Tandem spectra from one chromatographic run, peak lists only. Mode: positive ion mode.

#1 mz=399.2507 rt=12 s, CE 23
strong (>30%): 387.3870 368.4113 344.1434 324.6677 202.0658 168.1085 167.8008 167.2081 143.0039 116.1069

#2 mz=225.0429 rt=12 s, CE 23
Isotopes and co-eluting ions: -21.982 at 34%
strong (>30%): 225.0433
medium (5-30%): 131.1155

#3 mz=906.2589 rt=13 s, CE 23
strong (>30%): 493.2866 471.3838 462.7386 228.9604 181.9593

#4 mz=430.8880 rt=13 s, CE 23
strong (>30%): 361.0251 360.0297 300.8217 121.1053 95.0850 77.8712

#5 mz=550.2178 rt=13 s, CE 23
strong (>30%): 339.0626 333.9081 261.1748 226.9145 181.8559 153.0306 89.9473 64.9003

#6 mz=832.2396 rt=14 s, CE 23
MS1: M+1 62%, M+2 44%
strong (>30%): 355.0693
medium (5-30%): 503.1069 499.8176 433.9901 429.0893 415.0371 380.9399 371.1419 359.0298 341.0199 305.3424 299.0619 295.1034 281.0513 239.0956 221.0848

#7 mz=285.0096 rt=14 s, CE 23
strong (>30%): 281.0431 228.9634 150.0294 125.1376 97.1075

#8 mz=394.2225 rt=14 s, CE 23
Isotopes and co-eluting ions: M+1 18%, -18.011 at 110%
strong (>30%): 228.9647 202.0776
medium (5-30%): 346.7701 203.0809 89.8972 54.9747

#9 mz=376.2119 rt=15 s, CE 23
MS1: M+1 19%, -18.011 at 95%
strong (>30%): 202.0781
medium (5-30%): 228.9668 223.2746 211.9313 167.9282 134.1692 88.8901 66.9562 62.9743 61.0147

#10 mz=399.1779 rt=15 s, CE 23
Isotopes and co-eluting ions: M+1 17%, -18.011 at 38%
strong (>30%): 399.1778
medium (5-30%): 202.0779
weak (<5%): 381.3562 228.9640 203.0834 134.0170 80.9123

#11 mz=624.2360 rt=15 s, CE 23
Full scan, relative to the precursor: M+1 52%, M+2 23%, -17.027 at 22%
strong (>30%): 202.0780
medium (5-30%): 418.0750 319.8639 228.9644 85.9869

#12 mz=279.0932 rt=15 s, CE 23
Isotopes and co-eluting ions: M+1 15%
strong (>30%): 279.0933
medium (5-30%): 228.9636 202.0777
weak (<5%): 153.0167 153.0089 86.9053

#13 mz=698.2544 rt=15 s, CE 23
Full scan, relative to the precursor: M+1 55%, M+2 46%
strong (>30%): 202.0776
medium (5-30%): 531.0400 355.1656 307.2617 298.7834 295.1035 283.1735 242.9387 228.9624 221.0838 206.9136 193.0317 142.9483 138.1534 84.9304

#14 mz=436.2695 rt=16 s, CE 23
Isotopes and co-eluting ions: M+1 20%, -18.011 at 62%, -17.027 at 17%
strong (>30%): 202.0776
medium (5-30%): 323.1087 279.8387 228.9810 176.0384 149.9503 51.0619

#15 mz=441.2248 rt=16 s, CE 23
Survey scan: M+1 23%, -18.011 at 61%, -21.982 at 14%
strong (>30%): 441.2243
medium (5-30%): 202.0780
weak (<5%): 432.7912 413.0013 326.1186 283.2388 272.0088 109.9145 94.9936 64.0383 60.9476 50.0590

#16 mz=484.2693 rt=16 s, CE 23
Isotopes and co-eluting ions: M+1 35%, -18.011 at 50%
strong (>30%): 484.2762 228.9675 202.0780
medium (5-30%): 74.9403 71.0543

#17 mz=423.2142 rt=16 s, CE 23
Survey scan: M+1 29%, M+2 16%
strong (>30%): 423.2137
medium (5-30%): 306.6736 259.8164 202.0777 193.1237 183.0473 117.9333 75.9819 57.0431
weak (<5%): 54.0387

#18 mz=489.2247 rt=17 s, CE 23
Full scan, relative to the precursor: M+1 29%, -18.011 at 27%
strong (>30%): 489.2246
medium (5-30%): 298.9861 228.9645 113.0861 70.9236 55.9583
weak (<5%): 114.8792

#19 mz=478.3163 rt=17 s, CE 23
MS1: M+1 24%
strong (>30%): 469.4431 465.7082 228.9657 201.8678 161.0926 122.9127 107.8655 101.9961 88.9782

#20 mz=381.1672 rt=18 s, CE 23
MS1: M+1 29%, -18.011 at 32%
strong (>30%): 381.1673
medium (5-30%): 325.3399 302.8562 135.8417 97.8731 87.0543

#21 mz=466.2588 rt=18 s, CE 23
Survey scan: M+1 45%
strong (>30%): 438.7775 329.0700 234.0574 203.8987 191.7933 135.8300 119.9604 67.0273

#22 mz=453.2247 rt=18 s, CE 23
strong (>30%): 453.2258 207.0716 202.0656
medium (5-30%): 443.0471 359.2858 347.2150

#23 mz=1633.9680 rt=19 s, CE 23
strong (>30%): 1009.3416 993.8416 807.0214 734.8814 625.1686 525.5996 451.9064 444.7294 342.8765 273.7400 202.0657 163.7670

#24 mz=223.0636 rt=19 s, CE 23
strong (>30%): 223.0637
medium (5-30%): 93.9159 80.8882 53.9698

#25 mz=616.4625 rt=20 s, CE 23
strong (>30%): 516.5400 353.4323 352.1613 228.9645 215.8783 177.0179 154.1009 94.8957

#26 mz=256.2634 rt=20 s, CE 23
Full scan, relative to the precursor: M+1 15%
strong (>30%): 256.2632

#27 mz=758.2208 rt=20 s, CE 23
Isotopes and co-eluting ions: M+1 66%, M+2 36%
strong (>30%): 503.1075 429.0885 415.0365 359.0286 355.0692 299.0616 281.0509
medium (5-30%): 758.2189 341.0187 295.1026 239.0951 225.0432 221.0844 202.0889 202.0658 149.0452
weak (<5%): 664.7097 489.6937 328.8804 313.1152 288.9204 121.1462 88.9781 83.8793

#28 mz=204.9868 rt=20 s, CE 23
strong (>30%): 204.9867
medium (5-30%): 139.0153 88.9781

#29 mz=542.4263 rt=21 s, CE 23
strong (>30%): 423.3189 411.9289 228.9668 129.0744 128.0319 92.0092 61.9527

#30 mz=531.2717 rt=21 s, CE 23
strong (>30%): 531.2727 401.2404 390.9067 228.9585

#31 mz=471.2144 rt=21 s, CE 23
strong (>30%): 471.2141
medium (5-30%): 409.2386 395.3571 269.7687 202.0891 90.9075 88.9779 59.9362

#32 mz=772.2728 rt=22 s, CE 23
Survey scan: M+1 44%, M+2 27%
strong (>30%): 756.2324 660.5737 530.5783 343.3413 280.2772 228.9643 159.0982 107.9665

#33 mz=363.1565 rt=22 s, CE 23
strong (>30%): 363.1560
medium (5-30%): 233.0524 231.9390 228.9749 228.9617 209.0952 202.0888 125.9357 88.9784

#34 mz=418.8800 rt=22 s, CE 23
strong (>30%): 363.1734 325.9566 274.1079 202.0657 152.9306 56.9838 54.0228

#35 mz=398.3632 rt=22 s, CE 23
strong (>30%): 398.3626 211.1294 148.6872 100.2561 98.9904 92.5996 89.3820 81.3286 71.6073 68.7468 67.7080

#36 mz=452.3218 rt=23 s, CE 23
strong (>30%): 274.2445 237.7933 228.9719 226.2167 202.0889

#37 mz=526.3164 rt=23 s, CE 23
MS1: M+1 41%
strong (>30%): 228.9706 228.9552
medium (5-30%): 455.0975 221.7569 209.9127 171.0604 135.1614

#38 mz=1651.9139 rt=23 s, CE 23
strong (>30%): 1410.6410 1242.2656 951.1649 666.8564 666.0007 596.7402 590.0118 320.7386 202.0889 169.2059

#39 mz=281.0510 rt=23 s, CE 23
strong (>30%): 281.0521
medium (5-30%): 265.3198 246.0590 102.0119 89.0689 64.0148

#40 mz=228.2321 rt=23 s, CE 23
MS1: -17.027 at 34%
strong (>30%): 228.2323
medium (5-30%): 180.5298 158.5125 116.9467 64.9596

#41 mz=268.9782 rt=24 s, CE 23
strong (>30%): 228.9709 185.9458 83.0078

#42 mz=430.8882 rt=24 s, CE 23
strong (>30%): 361.0259 228.9654 140.1502 53.9387

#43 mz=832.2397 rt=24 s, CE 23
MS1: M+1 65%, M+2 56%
strong (>30%): 355.0698
medium (5-30%): 503.1073 429.0899 415.0377 359.0297 341.0182 299.0619 281.0511 239.0950 225.8261 221.0845 195.9954 102.0950
weak (<5%): 225.8117 139.1236

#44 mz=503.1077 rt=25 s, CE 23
strong (>30%): 415.0371 299.0615 281.0521 228.9621 149.0452 140.8764
medium (5-30%): 359.0291 226.7628 171.8579 136.9363 97.9034

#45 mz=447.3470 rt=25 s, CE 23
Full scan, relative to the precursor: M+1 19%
strong (>30%): 429.1479 381.7251 354.3987 317.6982 287.1843 261.8962 241.8143 200.9092 200.7832 83.8770

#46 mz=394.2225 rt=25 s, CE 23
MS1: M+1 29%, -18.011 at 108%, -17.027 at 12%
strong (>30%): 266.9578 228.9624 184.8212 167.2136 157.0220 115.8777 106.8770 101.8731 90.9556 88.9779 58.9733

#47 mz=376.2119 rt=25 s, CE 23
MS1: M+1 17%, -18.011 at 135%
strong (>30%): 317.7996 228.9652 191.1577 88.9781 80.0582 71.0482 62.9150 58.0694

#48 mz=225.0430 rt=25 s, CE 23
strong (>30%): 225.0433 202.0891
medium (5-30%): 214.8965 191.0430 106.8921 87.9094

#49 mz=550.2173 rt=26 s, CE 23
strong (>30%): 349.6751 211.1869 195.0244 167.1279 136.9315 103.0676 90.1073 64.0013

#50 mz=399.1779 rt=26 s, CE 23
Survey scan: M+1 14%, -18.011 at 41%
strong (>30%): 399.1775
medium (5-30%): 228.9652
weak (<5%): 299.1621 245.0335 231.9290 179.1846 140.9211 116.1169 103.9058 88.9780 79.0457 75.9199

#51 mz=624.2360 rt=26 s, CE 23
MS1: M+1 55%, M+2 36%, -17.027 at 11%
strong (>30%): 552.4217 334.3149 293.7696 218.0946 196.7654 125.8456 75.9263

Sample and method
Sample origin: Homo sapiens
Instrument: Thermo Orbitrap Exploris 240
Strain: HFF-hTERT fibroblasts
Time: 24 hours post infection
Material: cultured fibroblast cells
Treatment: mock infection
Run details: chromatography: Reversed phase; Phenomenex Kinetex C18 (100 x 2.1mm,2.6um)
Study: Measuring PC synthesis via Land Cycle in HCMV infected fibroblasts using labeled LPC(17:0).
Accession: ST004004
